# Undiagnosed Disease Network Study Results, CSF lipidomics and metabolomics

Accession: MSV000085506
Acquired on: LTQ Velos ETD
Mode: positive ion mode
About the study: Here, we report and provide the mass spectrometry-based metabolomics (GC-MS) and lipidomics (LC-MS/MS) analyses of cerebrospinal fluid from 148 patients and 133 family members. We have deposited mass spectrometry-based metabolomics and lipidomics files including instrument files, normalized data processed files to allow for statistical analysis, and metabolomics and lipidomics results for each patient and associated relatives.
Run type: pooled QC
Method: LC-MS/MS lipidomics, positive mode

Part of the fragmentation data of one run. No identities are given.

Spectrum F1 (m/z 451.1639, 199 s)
mass/charge I
433.147 43
395.072 100
387.169 53
331.133 4

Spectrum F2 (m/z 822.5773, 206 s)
mass/charge I
203.164 21
191.128 11
189.148 15
177.112 24
173.118 4
161.117 4
159.138 48
147.102 28
145.122 100
133.086 99
131.107 26
131.070 8
129.091 17
117.091 18
115.112 5
103.075 42
101.096 40
101.060 16

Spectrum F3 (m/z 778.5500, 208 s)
mass/charge I
235.154 5
203.164 24
191.128 11
189.149 27
177.112 22
175.133 6
159.138 38
147.102 16
145.122 100
133.086 68
131.107 25
131.071 4
129.091 9
117.091 12
103.075 21
101.096 29
101.060 9

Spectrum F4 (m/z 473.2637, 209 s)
mass/charge I
467.235 9
464.911 12
464.014 100
456.340 27
455.295 61
441.408 5
437.179 4
425.503 12
417.164 6
415.215 6
413.183 9
410.224 5
409.177 33
381.280 4

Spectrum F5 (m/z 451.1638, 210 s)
mass/charge I
433.106 44
395.042 100
387.151 52

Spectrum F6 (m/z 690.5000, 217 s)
mass/charge I
681.872 7
673.497 100
672.886 12
349.281 5
247.177 4
203.132 11
189.127 11
145.095 5

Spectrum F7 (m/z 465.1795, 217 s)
mass/charge I
433.075 100
409.033 65
387.133 65

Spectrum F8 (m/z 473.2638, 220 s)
mass/charge I
467.313 46
464.875 22
463.981 100
461.972 10
456.350 25
455.368 43
441.393 9
437.179 9
427.273 10
425.959 15
425.261 32
417.152 15
414.157 15
413.072 58
410.208 9
409.208 91
387.816 8
353.113 13

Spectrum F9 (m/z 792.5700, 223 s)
mass/charge I
775.429 100
393.171 5
349.180 5
279.002 5
247.125 4
203.113 12
189.061 11

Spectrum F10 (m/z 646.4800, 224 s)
mass/charge I
637.886 18
629.397 100
349.176 4
203.108 10
189.129 6
159.104 4
145.072 6

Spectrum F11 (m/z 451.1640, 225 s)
mass/charge I
433.134 45
395.082 100
387.168 51
331.137 4

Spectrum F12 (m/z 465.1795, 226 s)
mass/charge I
433.076 100
409.077 39
387.140 62

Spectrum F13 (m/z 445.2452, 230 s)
mass/charge I
445.244 100
428.813 19
409.411 17
316.183 56
315.178 25
312.010 14
300.148 23
266.805 16
257.167 16
232.250 17
231.891 15
226.210 16
171.947 16
165.093 26
157.167 15
133.086 29
100.107 16
92.950 14

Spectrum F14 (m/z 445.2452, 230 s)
mass/charge I
429.070 14
428.305 100
427.277 72
385.193 7

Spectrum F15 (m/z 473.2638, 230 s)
mass/charge I
468.227 10
467.367 100
463.910 17
462.285 5
455.277 19
430.190 5
427.335 4
425.297 52
417.124 10
415.318 4
413.220 17
410.387 5
409.242 43

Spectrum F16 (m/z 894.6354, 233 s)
mass/charge I
203.164 26
191.128 13
189.148 16
177.112 18
159.138 67
147.102 28
145.122 100
133.086 89
131.107 29
131.071 5
129.091 18
117.091 15
115.112 7
103.075 47
101.096 45
101.060 19

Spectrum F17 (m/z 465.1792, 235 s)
mass/charge I
433.141 100
409.097 42
387.169 64
331.119 5

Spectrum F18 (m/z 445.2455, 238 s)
mass/charge I
439.370 27
436.718 10
429.164 48
428.289 100
427.366 50
414.781 10
411.408 12
403.425 5
389.193 9
384.948 13
382.181 5
360.187 5
347.044 7
263.172 11
245.118 6
209.108 8
177.143 4

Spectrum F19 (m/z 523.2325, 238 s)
mass/charge I
514.425 64
505.404 9
465.195 100
463.234 6

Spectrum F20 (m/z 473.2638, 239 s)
mass/charge I
466.962 5
417.084 7
413.130 13
409.174 100
334.820 5
286.688 5
207.259 4
204.802 5
177.112 7
165.092 7
133.086 20
121.067 7
119.086 9
117.137 5

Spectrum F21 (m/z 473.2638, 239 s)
mass/charge I
467.324 100
464.344 6
455.361 12
425.469 43
417.033 7
415.189 7
413.124 14
409.256 10
330.951 5

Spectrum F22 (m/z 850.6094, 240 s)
mass/charge I
203.164 27
191.128 9
189.149 15
177.112 14
161.117 5
159.138 78
147.102 28
145.122 100
143.107 4
133.086 82
131.107 35
131.071 5
129.091 20
117.091 16
115.112 7
103.075 56
101.096 48
101.060 20

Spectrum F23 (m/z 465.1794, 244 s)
mass/charge I
433.142 100
409.040 53
387.143 61
331.124 4

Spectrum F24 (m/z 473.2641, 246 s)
mass/charge I
467.452 100
464.836 6
462.537 6
455.043 15
441.348 9
440.320 5
425.418 45
417.172 6
415.217 5
409.131 4
352.875 12
309.335 5
291.826 7
246.185 6
127.038 6

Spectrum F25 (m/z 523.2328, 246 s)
mass/charge I
514.616 13
506.235 11
465.133 100

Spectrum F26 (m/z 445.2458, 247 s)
mass/charge I
429.150 7
428.301 100
427.389 28
202.207 6

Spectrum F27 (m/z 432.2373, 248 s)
mass/charge I
387.193 73
377.092 38
331.130 100
321.029 11
244.998 19
175.014 5
147.021 9
117.010 24

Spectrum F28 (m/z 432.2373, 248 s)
mass/charge I
415.174 49
414.310 6
396.305 4
387.175 100
377.042 86
347.075 7
320.991 32

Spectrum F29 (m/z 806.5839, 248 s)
mass/charge I
205.144 6
203.164 30
191.128 15
189.149 15
177.112 15
161.117 8
159.138 100
147.102 42
145.122 97
143.107 6
133.086 78
131.107 34
129.091 16
117.091 17
115.112 13
103.075 77
101.096 52
101.060 24

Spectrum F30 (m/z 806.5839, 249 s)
mass/charge I
789.582 100
788.688 11
451.349 4
407.241 5
395.282 4
363.198 4
351.243 5
349.272 5
305.139 7
293.117 5
279.097 4
247.112 4
203.114 17
189.119 7

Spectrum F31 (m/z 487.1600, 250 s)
mass/charge I
478.869 5
477.954 100
469.415 4
439.823 5
431.215 7
244.233 6

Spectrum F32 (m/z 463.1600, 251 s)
mass/charge I
463.165 29
407.102 100
351.039 17
275.008 9

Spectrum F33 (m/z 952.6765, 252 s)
mass/charge I
217.179 4
203.164 19
191.128 10
189.149 6
177.112 14
161.117 4
159.138 100
147.102 34
145.122 48
133.086 81
131.107 20
131.071 5
129.091 16
117.091 11
115.112 13
103.075 69
101.096 31
101.060 22

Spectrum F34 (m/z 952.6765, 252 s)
mass/charge I
935.687 100
934.662 14
555.414 6
497.294 7
488.147 24
487.162 19
439.210 6
407.270 6
395.228 8
381.161 8
351.290 6
349.259 5
337.132 7
305.246 6
293.105 9
279.241 7
235.123 6
203.224 9

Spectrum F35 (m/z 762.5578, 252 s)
mass/charge I
205.144 4
203.164 30
191.128 9
189.149 14
177.112 6
161.118 5
159.138 70
147.102 26
145.122 100
143.107 4
133.086 43
131.107 32
129.091 14
117.091 11
115.112 6
103.075 54
101.096 49
101.060 16

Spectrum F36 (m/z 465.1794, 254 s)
mass/charge I
433.158 100
409.110 47
387.193 63
331.164 4

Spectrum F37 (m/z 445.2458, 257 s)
mass/charge I
436.933 22
429.035 100
428.258 76
427.403 86
413.364 35
409.450 11
399.337 25
395.684 36
389.300 35
387.384 18
386.219 5
385.332 36
382.188 15
340.892 10
335.138 5
292.179 4
283.093 10

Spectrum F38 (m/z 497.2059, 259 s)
mass/charge I
479.177 25
465.181 54
447.110 22
441.142 8
440.120 4
419.166 100
401.213 41
197.063 13

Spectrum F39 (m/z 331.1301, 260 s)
mass/charge I
313.232 5
275.025 100
231.049 43
227.019 8
181.068 8
174.983 68
101.059 5
83.053 10

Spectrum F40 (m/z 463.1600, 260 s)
mass/charge I
463.164 27
407.102 100
351.040 17
275.008 9

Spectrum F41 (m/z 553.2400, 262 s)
mass/charge I
495.134 100
466.118 34
465.118 16

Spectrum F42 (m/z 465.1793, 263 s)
mass/charge I
433.137 100
409.139 43
387.183 67

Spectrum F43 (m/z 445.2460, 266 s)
mass/charge I
436.756 26
429.206 100
428.261 19
427.420 11
422.342 6
417.398 25
416.460 19
400.347 23
398.349 20
389.141 41
386.236 17
373.297 28
371.072 7
333.218 26
249.134 5

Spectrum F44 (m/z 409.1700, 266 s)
mass/charge I
391.121 4
377.030 100
353.058 12
352.036 11
331.112 61
245.168 7

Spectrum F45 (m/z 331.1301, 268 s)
mass/charge I
275.063 100
231.064 43
227.048 8
180.984 7
175.015 65
101.080 5
83.117 10

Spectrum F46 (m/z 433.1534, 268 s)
mass/charge I
377.051 100
347.049 6
320.997 26

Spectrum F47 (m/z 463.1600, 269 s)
mass/charge I
463.164 26
407.102 100
351.039 17
275.008 9

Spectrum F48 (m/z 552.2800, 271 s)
mass/charge I
534.181 4
499.380 4
494.262 6
493.296 11
465.159 100
456.523 5
451.187 9
409.092 7

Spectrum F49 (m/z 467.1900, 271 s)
mass/charge I
467.186 55
449.177 4
435.160 100
434.158 12
433.155 6
411.123 19
410.121 5
389.199 70
388.197 9
387.194 9
379.097 19
378.094 9
371.188 9
333.136 39
332.134 20
331.129 10

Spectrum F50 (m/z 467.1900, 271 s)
mass/charge I
435.104 76
434.147 100
433.159 10
411.098 18
410.103 25
409.104 8
389.128 48
388.176 65
387.183 11

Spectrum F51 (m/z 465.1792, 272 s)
mass/charge I
433.145 100
409.100 29
387.179 64
331.142 4

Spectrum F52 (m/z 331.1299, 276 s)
mass/charge I
275.014 100
231.053 39
227.064 10
181.083 6
174.982 71
83.047 11

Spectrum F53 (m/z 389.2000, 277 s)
mass/charge I
389.199 18
333.136 100
332.134 27
277.072 5
175.014 6

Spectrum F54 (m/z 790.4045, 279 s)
mass/charge I
781.602 10
773.517 100
755.501 7
744.935 8
730.380 12
681.689 7
660.753 21
659.760 19
610.199 11
584.004 10
557.271 9
539.164 7
455.098 11
407.034 9
333.144 11
249.050 7
217.108 13
189.240 7

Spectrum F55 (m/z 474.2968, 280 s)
mass/charge I
469.071 4
467.996 10
465.408 7
457.262 11
456.341 11
455.419 4
426.104 8
418.318 13
388.283 6
387.234 95
356.186 100
331.177 13
300.140 54

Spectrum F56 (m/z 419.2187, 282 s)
mass/charge I
301.156 19
245.094 100
189.031 22

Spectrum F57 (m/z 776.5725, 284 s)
mass/charge I
217.180 6
203.164 9
173.154 7
161.117 6
159.138 100
147.102 17
145.122 20
133.086 17
131.107 13
129.091 5
117.091 8
115.112 16
103.075 68
101.096 18
101.060 12

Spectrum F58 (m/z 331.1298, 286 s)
mass/charge I
313.167 6
275.012 100
231.004 39
227.030 9
181.029 5
174.982 71
83.045 11

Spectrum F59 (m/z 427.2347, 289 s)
mass/charge I
418.702 21
410.362 100
409.319 40
395.356 5
391.788 6
386.334 5
369.181 13
367.285 7
315.230 32
297.277 8
269.191 17
203.175 6
185.192 17

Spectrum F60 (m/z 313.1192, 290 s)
mass/charge I
295.134 5
257.069 100
227.013 7
175.014 26
83.051 59

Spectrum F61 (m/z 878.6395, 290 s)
mass/charge I
217.180 6
203.164 8
191.128 5
173.153 6
161.117 4
159.138 100
147.102 19
145.122 20
143.107 5
133.086 22
131.107 14
129.091 8
117.091 5
115.112 14
103.075 67
101.096 16
101.059 13

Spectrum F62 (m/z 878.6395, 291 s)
mass/charge I
861.603 100
860.606 11
511.338 4
467.231 6
453.366 4
421.224 4
409.186 4
363.199 7
351.185 6
319.163 6
307.121 7
305.166 5
293.154 5
261.171 6
249.085 6
217.113 10
203.055 10

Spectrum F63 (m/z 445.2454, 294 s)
mass/charge I
443.433 6
389.136 100
359.031 5
341.016 8
333.073 14
322.074 6
300.147 13
256.916 5
165.828 6
159.066 7

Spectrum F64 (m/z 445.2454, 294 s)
mass/charge I
436.908 4
429.188 12
428.399 9
427.309 19
389.101 100
387.066 6
385.067 12
333.151 6

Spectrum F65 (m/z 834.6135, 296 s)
mass/charge I
217.180 5
203.164 16
189.149 4
161.117 5
159.138 100
147.102 15
145.122 37
133.086 13
131.107 15
129.091 6
117.091 6
115.112 10
103.075 61
101.096 30
101.060 14

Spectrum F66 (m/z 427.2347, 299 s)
mass/charge I
418.948 52
418.281 64
410.354 49
409.453 37
386.007 8
383.035 6
369.939 8
369.281 6
367.129 23
345.057 11
315.238 100
297.238 19
287.236 12
269.278 37
203.246 17
185.106 42
159.039 13
129.100 7

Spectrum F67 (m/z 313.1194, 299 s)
mass/charge I
295.126 24
281.213 5
271.202 5
257.049 100
253.181 7
227.017 11
175.101 24
83.049 53

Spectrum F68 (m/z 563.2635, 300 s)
mass/charge I
554.694 8
546.338 6
545.246 18
543.902 6
530.999 4
527.191 6
518.857 5
507.098 100
504.993 20
502.868 10
478.140 5
465.210 5
451.049 9
449.056 4
443.251 8
333.118 7

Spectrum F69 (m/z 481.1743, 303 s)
mass/charge I
481.175 36
425.113 100
369.182 11
369.051 11
313.120 10
245.094 7
195.042 44
181.026 8
165.031 7

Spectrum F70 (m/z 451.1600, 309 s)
mass/charge I
451.164 44
433.154 55
395.101 92
394.089 6
387.194 57
377.092 43
369.183 8
339.040 13
331.131 100
321.029 7
313.120 5
260.993 7
231.078 8
175.016 6
165.031 15

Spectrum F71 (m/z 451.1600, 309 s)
mass/charge I
433.117 45
395.071 100
394.204 24
393.102 5
387.180 56
331.129 4

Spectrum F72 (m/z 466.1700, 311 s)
mass/charge I
448.283 13
393.086 16
184.073 100
104.107 49

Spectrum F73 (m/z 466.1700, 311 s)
mass/charge I
449.114 64
448.304 100
184.027 27
104.068 14

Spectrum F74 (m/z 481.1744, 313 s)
mass/charge I
481.175 36
425.112 100
369.182 12
369.050 11
313.120 10
245.094 4
195.042 43
181.026 6
165.031 7
